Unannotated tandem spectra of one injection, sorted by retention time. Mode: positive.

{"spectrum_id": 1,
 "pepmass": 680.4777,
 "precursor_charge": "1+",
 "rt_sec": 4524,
 "masses": [492.4581,550.3995,606.4544,608.4587,617.6301,620.4742,622.5171,623.5033,624.5121,635.5492,644.7277,645.6175,662.4604,663.5845],
 "heights": [2.9,3.3,3.9,3.6,4.3,9.6,4.5,4.7,29.9,4.4,3.7,5.4,100.0,26.8]}

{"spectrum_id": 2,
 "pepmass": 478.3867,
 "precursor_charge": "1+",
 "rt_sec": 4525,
 "masses": [100.1232,123.0392,379.2946,402.3336,415.2350,418.3221,420.3285,433.2818,434.1830,442.3665,443.3395,459.7542,460.3758,461.3132],
 "heights": [1.8,1.8,4.1,1.4,2.5,3.9,3.2,100.0,2.5,3.0,2.8,2.2,24.6,10.6]}

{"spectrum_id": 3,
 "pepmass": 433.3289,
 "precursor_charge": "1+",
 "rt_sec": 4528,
 "masses": [85.1143,99.1018,127.0547,141.0774,148.9807,275.0910,289.0783,293.1569,307.2041,319.0522,320.9327,322.9153,415.3311,416.2395],
 "heights": [32.9,16.1,64.6,73.7,21.2,100.0,93.4,32.0,25.3,5.0,42.6,29.8,20.1,4.9]}

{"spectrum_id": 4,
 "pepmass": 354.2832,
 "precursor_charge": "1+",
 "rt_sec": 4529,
 "masses": [100.1255,103.0766,175.0646,175.7846,337.2779],
 "heights": [1.5,100.0,68.2,1.1,29.1]}

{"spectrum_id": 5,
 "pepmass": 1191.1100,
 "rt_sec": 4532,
 "masses": [651.7958,861.9515,889.9164,890.7621,917.9420,1114.0177,1130.4886,1172.6593,1173.3596],
 "heights": [1.2,1.9,100.0,2.7,32.4,1.0,1.2,2.6,3.7]}

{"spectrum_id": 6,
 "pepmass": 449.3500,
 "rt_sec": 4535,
 "masses": [85.0787,99.0847,100.0819,141.1279,142.1162,143.0885,289.0666,290.1202,291.1403,308.1628,309.1945,389.3201,391.3582,431.3830],
 "heights": [26.2,22.0,12.7,74.6,58.3,12.0,35.7,87.9,100.0,30.6,38.4,11.4,9.7,79.7]}

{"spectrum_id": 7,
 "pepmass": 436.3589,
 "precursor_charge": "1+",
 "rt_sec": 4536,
 "masses": [100.0889,322.9024,324.1457,324.9438,337.2299,376.3442,378.3400,385.3529,391.2431,400.2947,401.2925,417.5097,418.3642,419.3162],
 "heights": [67.8,2.5,2.0,2.4,3.1,2.8,2.2,1.8,100.0,1.9,2.4,3.0,20.2,9.0]}

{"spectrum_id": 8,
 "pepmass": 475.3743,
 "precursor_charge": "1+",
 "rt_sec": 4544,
 "masses": [141.0855,169.1274,237.1804,238.1154,289.2558,303.2438,307.2377,317.1205,363.3358,415.2409,417.3254,419.2748,457.4146,458.4322],
 "heights": [17.4,10.2,12.0,9.8,16.9,18.4,13.9,17.7,13.3,8.5,11.3,100.0,64.8,10.5]}

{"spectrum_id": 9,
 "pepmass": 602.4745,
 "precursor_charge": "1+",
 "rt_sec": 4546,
 "masses": [156.1264,281.1508,461.4928,485.4182,526.4999,542.5221,543.4327,544.4346,566.6016,567.5135,584.4684,585.5422,593.6220,594.5629],
 "heights": [20.8,10.1,6.0,9.5,5.8,11.4,10.6,11.9,6.2,7.2,100.0,40.3,17.6,6.4]}

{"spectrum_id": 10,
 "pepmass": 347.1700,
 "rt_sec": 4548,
 "masses": [123.1455,151.0755,191.1519,229.1302,237.0569,287.0701,289.2207,290.9811,301.2688,303.3268,305.1265,311.2764,329.2069,330.2393],
 "heights": [6.1,8.9,7.5,6.6,16.3,16.2,8.5,6.2,6.4,5.7,15.4,7.6,100.0,27.6]}

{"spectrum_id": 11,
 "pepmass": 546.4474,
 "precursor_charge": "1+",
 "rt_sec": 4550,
 "masses": [205.1377,289.1713,416.2963,417.3856,429.2100,447.3151,448.2267,457.3955,485.4762,488.4030,504.0494,528.4695,529.4503,537.8882],
 "heights": [1.2,1.2,2.2,1.2,1.5,100.0,1.1,1.3,1.1,1.7,1.5,12.7,18.3,1.8]}

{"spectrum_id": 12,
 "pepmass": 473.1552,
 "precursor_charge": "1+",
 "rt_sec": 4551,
 "masses": [100.1112,103.0748,116.9675,134.9781,167.1531,195.0347,237.0814,239.1189,283.1423,334.8031,361.1548,410.1972,417.0357,417.2160],
 "heights": [2.3,5.8,21.2,2.3,1.3,100.0,32.8,1.1,1.2,1.3,5.7,1.0,1.1,6.1]}

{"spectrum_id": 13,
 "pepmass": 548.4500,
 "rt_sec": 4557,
 "masses": [305.1536,306.2328,418.2575,448.3662,449.3536,475.4106,485.4215,488.4428,490.4774,503.4694,512.5204,529.6061,530.4741,531.3646],
 "heights": [7.8,14.5,12.8,17.7,41.6,12.1,8.4,9.3,11.3,11.7,11.7,11.3,100.0,52.1]}

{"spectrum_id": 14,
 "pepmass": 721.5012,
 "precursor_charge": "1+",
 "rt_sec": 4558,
 "masses": [97.0091,100.1115,139.8164,164.0120,184.0721,185.0760,348.8265,482.0350,482.8841,548.8577,580.2238],
 "heights": [5.3,25.0,6.3,7.4,100.0,10.5,8.3,7.6,6.4,7.2,6.8]}

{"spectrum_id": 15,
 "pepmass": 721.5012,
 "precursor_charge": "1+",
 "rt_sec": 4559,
 "masses": [183.9868,421.3928,529.4347,547.5370,578.5450,589.2830,605.3686,623.6885,661.5797,685.4156,689.5576,702.7151,703.6135,704.6768],
 "heights": [22.2,8.9,8.9,9.0,10.0,7.6,9.4,10.5,40.0,14.5,8.3,24.9,100.0,31.6]}

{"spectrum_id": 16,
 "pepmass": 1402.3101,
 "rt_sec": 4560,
 "masses": [657.6412,793.9730,1101.9944,1248.5416,1300.2373,1314.0074,1330.9951,1338.0491,1340.4231,1342.5757,1356.6597,1357.2723,1358.4644,1384.5790],
 "heights": [20.6,20.1,22.7,35.8,43.4,23.5,29.2,20.7,19.7,57.1,19.3,26.8,44.6,100.0]}

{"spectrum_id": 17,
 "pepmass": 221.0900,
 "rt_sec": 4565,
 "masses": [90.9518,102.9519,104.9675,116.9674,118.9831,132.9986,136.9934,160.9257,161.0296,179.0402,179.1049,203.1420,203.1777,221.0866],
 "heights": [0.8,1.4,3.3,2.6,33.0,2.4,1.1,0.6,29.3,8.5,0.6,0.6,0.6,100.0]}

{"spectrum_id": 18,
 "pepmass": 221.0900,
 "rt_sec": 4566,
 "masses": [109.0923,125.0659,133.0292,137.1042,160.9933,163.1360,164.1293,175.0711,177.2027,179.1282,185.0751,193.1598,203.1059,204.1850],
 "heights": [6.8,7.8,9.0,10.6,39.8,13.8,6.9,13.5,7.4,14.0,11.5,19.5,100.0,26.6]}

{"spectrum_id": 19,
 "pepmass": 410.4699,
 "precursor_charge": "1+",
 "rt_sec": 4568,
 "masses": [100.1246,216.9706,311.2539,322.3236,350.3119,351.3190,352.2000,364.3432,365.2687,369.1156,374.2727,375.2904,392.2714,393.2663],
 "heights": [13.5,13.9,11.6,4.8,19.7,5.2,4.2,4.3,11.5,10.8,9.8,7.0,100.0,45.4]}

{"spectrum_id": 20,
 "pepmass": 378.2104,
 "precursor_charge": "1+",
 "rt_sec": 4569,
 "masses": [95.1081,99.0757,100.0998,115.1388,123.1306,141.1474,248.1888,279.3151,315.2328,318.3722,320.2715,343.2791,360.3198,361.2346],
 "heights": [10.1,13.4,23.8,14.9,21.2,8.9,10.0,7.7,18.4,12.5,13.5,17.0,100.0,46.0]}

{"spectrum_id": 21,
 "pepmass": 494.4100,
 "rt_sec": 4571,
 "masses": [259.0138,383.2498,395.3924,434.3629,435.3263,436.3726,439.2193,448.3554,449.3615,450.3242,458.4215,459.3035,476.4291,477.4090],
 "heights": [3.6,4.5,4.5,4.6,2.4,3.6,58.7,18.3,100.0,2.6,2.0,3.0,30.3,13.0]}

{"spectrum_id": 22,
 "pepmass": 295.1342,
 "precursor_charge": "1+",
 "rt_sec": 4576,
 "masses": [123.1080,136.9800,149.1212,177.1595,183.0942,221.1364,235.1696,237.0809,239.2287,249.1978,253.1521,259.2218,277.1998,278.1428],
 "heights": [11.5,6.1,7.6,5.1,5.7,8.3,15.8,90.4,5.5,12.6,11.0,13.4,100.0,14.6]}

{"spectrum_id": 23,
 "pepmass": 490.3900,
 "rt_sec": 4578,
 "masses": [289.1452,307.2936,391.2734,427.3110,430.3253,432.4611,433.4375,445.4154,446.3719,455.4098,471.7704,472.4162,473.3715,481.7266],
 "heights": [7.6,8.3,100.0,10.2,16.2,16.1,7.1,44.6,8.5,18.6,9.3,93.4,52.7,9.9]}

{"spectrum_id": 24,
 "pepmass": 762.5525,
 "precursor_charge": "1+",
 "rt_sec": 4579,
 "masses": [100.1116,124.9990,184.0721,185.0763,495.2635,551.3246,607.3877,663.4503],
 "heights": [100.0,1.3,54.3,1.6,7.7,16.7,11.1,2.7]}

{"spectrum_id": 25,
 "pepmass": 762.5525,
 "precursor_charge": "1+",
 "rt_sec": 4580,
 "masses": [183.9911,577.5305,607.3854,663.4965,664.7969,702.6307,726.7643,727.8431,743.9191,744.7603,745.6757],
 "heights": [9.3,1.1,7.8,100.0,1.7,1.3,1.2,1.5,2.0,10.8,4.6]}

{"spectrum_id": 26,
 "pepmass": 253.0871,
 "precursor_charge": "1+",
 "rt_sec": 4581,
 "masses": [95.0851,100.1116,108.9260,109.1005,116.9674,123.0795,126.9364,132.9621,150.9723,168.9830,195.0350,211.0295,211.1521,217.1572],
 "heights": [3.2,7.1,67.2,3.6,8.6,2.9,13.6,19.9,5.2,100.0,5.2,17.0,3.2,3.0]}

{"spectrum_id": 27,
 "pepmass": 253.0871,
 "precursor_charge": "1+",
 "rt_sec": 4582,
 "masses": [123.1270,151.0926,168.9561,177.0790,179.1463,193.1284,194.9796,197.1005,207.1919,210.9612,217.1103,225.2581,235.1459,236.2781],
 "heights": [2.9,4.5,7.6,3.0,3.2,14.4,20.2,4.6,6.5,100.0,12.0,2.2,50.3,2.4]}

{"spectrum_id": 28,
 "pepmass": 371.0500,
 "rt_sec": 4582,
 "masses": [106.0857,116.9674,118.9831,159.0139,161.0299,192.8962,195.0347,268.9482,285.0079,310.9952,329.0056,353.0414,355.0677,371.0523],
 "heights": [2.1,15.1,2.1,2.8,1.7,2.0,100.0,7.9,2.1,9.9,11.3,3.8,2.6,5.9]}

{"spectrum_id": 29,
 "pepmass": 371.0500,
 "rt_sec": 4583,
 "masses": [100.1256,129.0290,147.0381,194.9207,241.1149,259.1056,295.0360,311.0782,328.9506,335.2729,352.3313,353.1443,354.3741,355.0533],
 "heights": [3.4,11.0,9.0,11.1,11.9,33.0,4.0,7.5,57.4,3.3,8.6,24.7,5.3,100.0]}

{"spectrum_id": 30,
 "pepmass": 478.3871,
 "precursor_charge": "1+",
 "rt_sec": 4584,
 "masses": [275.1972,289.1170,379.3756,404.2733,418.3844,420.3991,432.7263,433.3485,434.3576,442.4958,443.3029,460.3888,461.3366,478.3858],
 "heights": [1.9,1.5,1.7,1.8,2.8,3.3,4.5,100.0,1.5,1.9,2.2,19.0,7.4,15.8]}

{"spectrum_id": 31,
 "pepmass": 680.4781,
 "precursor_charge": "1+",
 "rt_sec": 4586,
 "masses": [100.1116,109.0999,123.0794,294.0544,493.2443,494.2505,496.2680,512.2579,549.3066,550.3125,568.3278,605.3792,606.3745,662.4338],
 "heights": [100.0,5.8,7.4,5.9,8.6,15.7,13.5,14.7,13.8,91.3,12.4,10.6,82.5,30.0]}

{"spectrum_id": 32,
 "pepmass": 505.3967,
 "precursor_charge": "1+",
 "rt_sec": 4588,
 "masses": [174.1263,269.3391,281.1276,297.2202,405.2913,406.2963,445.3140,447.3390,459.4073,460.3677,469.4381,487.5294,488.4902,497.4154],
 "heights": [6.9,5.8,10.1,5.8,5.7,6.6,9.2,19.3,6.5,15.0,8.1,100.0,37.9,9.5]}

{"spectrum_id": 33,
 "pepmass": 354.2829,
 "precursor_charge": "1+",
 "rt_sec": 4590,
 "masses": [100.1127,103.0889,175.0516,335.3731,336.3862,337.2272],
 "heights": [1.7,100.0,70.9,2.0,7.6,31.4]}

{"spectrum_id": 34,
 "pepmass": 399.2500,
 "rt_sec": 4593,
 "masses": [128.9654,199.0134,255.1302,269.2520,273.1201,299.0942,299.9311,311.2043,339.1906,353.3846,363.2733,381.2617,382.2214],
 "heights": [2.9,14.5,15.3,1.4,3.7,100.0,3.1,1.0,1.5,1.4,1.1,10.8,2.0]}

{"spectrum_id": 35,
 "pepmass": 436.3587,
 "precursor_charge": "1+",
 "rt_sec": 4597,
 "masses": [100.1046,322.9402,324.2064,325.0418,337.2360,376.3634,377.3871,378.2822,391.2989,400.3909,401.3220,417.4375,418.3592,419.3462],
 "heights": [62.4,3.9,3.2,4.6,2.8,2.8,2.1,2.9,100.0,3.9,2.0,3.7,22.3,8.5]}

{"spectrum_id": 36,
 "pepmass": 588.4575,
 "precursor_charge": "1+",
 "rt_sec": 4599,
 "masses": [142.1674,447.4409,464.4938,471.4122,489.4976,512.3663,525.4644,528.5586,529.5186,530.4238,552.6858,553.4402,570.5113,571.4652],
 "heights": [22.7,6.6,6.0,5.6,12.9,6.9,7.7,14.3,5.9,18.4,9.9,6.8,100.0,30.1]}

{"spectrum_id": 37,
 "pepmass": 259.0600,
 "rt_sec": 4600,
 "masses": [145.1182,149.1966,171.2042,175.1583,185.1500,189.1297,200.1843,213.0450,215.1803,216.2229,217.1737,227.1841,241.1895,242.2779],
 "heights": [7.2,6.0,8.6,21.2,19.5,5.2,7.0,15.3,8.5,8.7,56.5,21.0,100.0,62.7]}

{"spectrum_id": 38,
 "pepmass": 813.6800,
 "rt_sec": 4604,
 "masses": [183.9728,569.4971,628.6371,665.7786,683.5292,753.7516,754.7925,755.6288,767.8237,777.9152,795.1000,795.8054,796.8013,804.9564],
 "heights": [100.0,2.2,15.1,2.1,4.3,7.2,5.5,4.0,2.0,4.4,7.3,54.6,8.6,2.9]}

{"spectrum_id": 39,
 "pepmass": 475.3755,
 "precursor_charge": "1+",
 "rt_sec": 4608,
 "masses": [141.1331,148.9858,155.1296,169.1430,237.9862,239.1410,289.1208,303.1585,307.2463,317.1950,363.3308,419.2623,457.4350,458.3749],
 "heights": [13.7,10.1,16.8,13.0,11.0,10.5,25.6,22.8,18.4,21.5,12.1,100.0,56.4,14.9]}

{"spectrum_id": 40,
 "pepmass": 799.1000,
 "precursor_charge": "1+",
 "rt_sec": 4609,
 "masses": [184.1417,525.5215,547.4896,657.6890,738.4994,739.7418,740.7664,741.7422,762.8416,763.8223,765.6749,780.7551,781.8527,782.6727],
 "heights": [17.3,14.1,13.2,11.1,17.8,48.6,18.0,13.6,11.0,10.2,10.5,73.9,100.0,14.3]}

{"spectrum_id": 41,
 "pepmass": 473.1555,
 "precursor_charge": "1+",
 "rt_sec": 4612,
 "masses": [100.1115,103.0749,104.0782,109.1012,116.9674,123.1164,134.9781,137.1828,195.0348,237.0816,267.1186,361.1541,378.2522,417.2165],
 "heights": [3.5,12.2,1.9,1.6,18.0,1.8,2.5,1.5,100.0,40.0,2.0,8.0,1.5,14.6]}

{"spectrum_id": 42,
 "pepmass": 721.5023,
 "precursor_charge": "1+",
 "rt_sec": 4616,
 "masses": [100.1117,134.8698,144.8578,164.0760,184.0721,185.0755,186.9089,194.8627,261.7308,317.3161,355.0653,585.4342,627.9091],
 "heights": [16.3,5.8,5.8,4.5,100.0,8.2,6.6,5.8,5.3,5.7,5.3,5.5,5.9]}

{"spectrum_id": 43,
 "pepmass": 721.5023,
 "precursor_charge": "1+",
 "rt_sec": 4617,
 "masses": [184.0231,531.4222,623.6401,658.7512,661.6272,663.4026,665.5146,666.7441,675.7092,685.7073,686.7383,702.8539,703.6163,704.5590],
 "heights": [15.4,14.1,11.5,9.1,65.9,17.9,19.5,11.1,11.2,10.4,19.1,25.7,100.0,27.2]}

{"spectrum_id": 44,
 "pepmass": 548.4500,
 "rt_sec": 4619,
 "masses": [305.1560,306.2429,448.4144,449.4400,475.4317,488.4285,490.4354,493.3226,503.5355,512.5096,513.4418,529.7636,530.5359,531.4744],
 "heights": [19.0,15.1,18.4,50.1,14.3,10.9,21.4,9.7,10.0,12.0,13.2,13.9,100.0,53.2]}

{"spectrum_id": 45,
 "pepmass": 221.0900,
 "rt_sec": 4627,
 "masses": [90.9519,102.9519,104.9676,116.9675,118.9832,132.9987,136.9936,160.9258,161.0298,179.0403,179.1041,221.0867],
 "heights": [1.1,1.8,4.9,3.4,45.0,2.9,1.1,0.6,37.0,11.4,0.6,100.0]}

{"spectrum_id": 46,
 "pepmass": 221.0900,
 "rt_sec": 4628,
 "masses": [109.0977,118.9434,133.0221,137.1027,149.0459,161.0659,163.0961,165.1670,175.1248,178.1282,179.0616,193.0706,203.0888,203.9470],
 "heights": [5.2,5.4,6.6,5.3,5.7,31.1,24.0,14.1,8.7,6.7,14.0,12.0,100.0,5.7]}

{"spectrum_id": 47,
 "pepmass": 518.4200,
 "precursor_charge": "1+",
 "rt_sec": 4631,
 "masses": [128.1447,388.3608,419.3232,444.3677,447.4151,455.4576,457.9563,460.5132,461.5162,473.4726,482.5195,483.3270,500.3688,501.3463],
 "heights": [7.5,8.7,67.6,8.3,10.1,9.3,8.2,19.2,11.1,43.2,12.0,17.5,100.0,38.9]}

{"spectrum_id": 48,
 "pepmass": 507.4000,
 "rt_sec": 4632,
 "masses": [325.1772,431.2796,447.3677,448.3850,449.3056,449.9622,461.4290,462.3862,464.3610,471.4601,488.5803,489.4411,490.4857,498.7500],
 "heights": [2.3,2.6,9.1,9.0,7.4,7.1,14.1,100.0,2.3,11.8,6.0,63.6,7.1,5.9]}

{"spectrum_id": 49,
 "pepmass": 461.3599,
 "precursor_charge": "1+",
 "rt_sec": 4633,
 "masses": [100.1117,101.1148,117.9588,144.8664,149.0225,165.8378,167.0316,255.1163,322.2327,387.1697,389.2524,412.1229,443.3717,461.3564],
 "heights": [12.9,3.4,2.0,2.5,100.0,3.2,2.6,3.8,2.4,9.0,3.1,2.3,2.6,3.8]}

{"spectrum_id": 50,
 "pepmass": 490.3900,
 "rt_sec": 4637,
 "masses": [123.1251,360.4164,373.3391,391.2517,414.4654,415.4102,416.3156,427.2155,430.3861,445.3639,455.2388,471.6564,472.3970,473.3158],
 "heights": [4.8,5.5,4.7,95.7,6.9,5.9,7.4,6.2,13.7,58.3,17.9,12.6,100.0,41.0]}

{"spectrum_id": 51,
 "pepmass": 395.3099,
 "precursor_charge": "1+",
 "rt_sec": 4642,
 "masses": [109.0470,111.1498,123.1299,125.1001,137.0447,151.1495,165.1708,193.2220,335.3071,337.3561,349.2988,359.4247,377.3162,378.2456],
 "heights": [9.1,7.8,8.3,5.0,6.7,9.3,10.1,6.0,14.8,11.7,6.1,19.9,100.0,12.9]}

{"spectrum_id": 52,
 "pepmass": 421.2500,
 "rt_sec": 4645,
 "masses": [155.0365,276.1612,277.1269,295.1344,309.2063,321.2181,322.3426,361.0694,363.2723,375.4474,385.3032,402.4217,403.3633,404.3702],
 "heights": [7.4,5.9,7.4,6.9,5.3,5.6,5.2,14.5,9.3,5.2,10.8,10.1,100.0,16.0]}

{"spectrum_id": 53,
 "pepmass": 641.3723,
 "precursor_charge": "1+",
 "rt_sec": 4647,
 "masses": [195.0320,283.1995,321.3600,409.3228,509.3009,547.5483,581.4059,583.4097,598.9144,599.7584,606.5527,622.6673,623.5950,624.5267],
 "heights": [27.4,10.7,9.5,8.4,8.4,8.7,18.7,26.5,10.4,13.0,8.5,25.9,100.0,41.1]}

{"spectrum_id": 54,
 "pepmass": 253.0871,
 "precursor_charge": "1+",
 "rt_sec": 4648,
 "masses": [95.0851,100.1117,108.9260,109.1006,116.9675,123.0797,126.9364,132.9622,150.9724,168.9830,195.0349,211.0296,217.1583,235.1644],
 "heights": [3.4,7.1,69.5,3.8,11.6,3.3,13.4,18.9,5.4,100.0,8.3,15.6,3.3,3.6]}

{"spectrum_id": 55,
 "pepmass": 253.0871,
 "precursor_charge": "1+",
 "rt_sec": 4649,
 "masses": [123.0944,151.0876,165.0942,169.0032,192.9532,194.9841,197.1302,207.1865,210.1999,210.9893,211.8625,217.1264,235.1091,236.1139],
 "heights": [3.4,3.0,2.6,8.2,14.9,23.4,3.3,7.7,4.0,100.0,2.8,12.0,52.5,6.2]}

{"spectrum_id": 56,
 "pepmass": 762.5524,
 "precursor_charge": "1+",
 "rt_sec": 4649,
 "masses": [100.1116,124.9991,184.0721,185.0757,495.2633,551.3249,607.3875,663.4489],
 "heights": [100.0,1.3,49.4,1.7,7.9,14.9,10.8,3.3]}

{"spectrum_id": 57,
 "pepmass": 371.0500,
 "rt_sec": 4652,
 "masses": [106.0857,116.9673,118.9830,159.0138,161.0294,192.8963,195.0346,268.9480,285.0078,310.9949,329.0053,353.0415,355.0674,371.0523],
 "heights": [1.9,13.8,1.9,2.5,1.7,2.5,100.0,8.3,2.8,10.2,10.7,4.3,2.8,5.2]}

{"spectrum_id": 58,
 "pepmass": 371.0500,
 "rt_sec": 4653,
 "masses": [129.0974,147.0026,194.9960,241.0761,259.1636,268.2628,294.9800,311.1069,313.0994,329.0194,352.2627,353.1684,355.0684,356.0534],
 "heights": [9.6,8.3,8.3,9.6,33.8,2.5,3.0,4.2,2.6,45.2,5.0,18.7,100.0,2.6]}

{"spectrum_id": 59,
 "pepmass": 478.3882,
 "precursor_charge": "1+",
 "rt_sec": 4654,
 "masses": [100.1382,123.0594,289.0362,379.3096,415.3266,418.2834,420.3955,432.3902,433.3394,434.1819,442.4384,443.3582,460.3617,461.3000],
 "heights": [1.1,1.6,1.5,2.3,1.4,4.8,2.7,3.4,100.0,2.1,1.7,2.9,23.9,9.1]}

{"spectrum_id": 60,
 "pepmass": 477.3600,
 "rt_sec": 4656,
 "masses": [123.0844,151.1313,165.1570,319.3039,389.3045,403.2845,415.4145,417.3350,418.4633,419.3896,431.4307,441.4634,459.3876,460.2896],
 "heights": [4.3,5.0,3.7,3.9,3.7,7.0,4.8,11.7,4.5,16.0,5.0,8.6,100.0,21.5]}

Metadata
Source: Mus musculus
Acquired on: LTQ Orbitrap Velos
Method: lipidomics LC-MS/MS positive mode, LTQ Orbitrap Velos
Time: 2 days
Material: lung
Treatment: mock infection (PBS)
Dataset: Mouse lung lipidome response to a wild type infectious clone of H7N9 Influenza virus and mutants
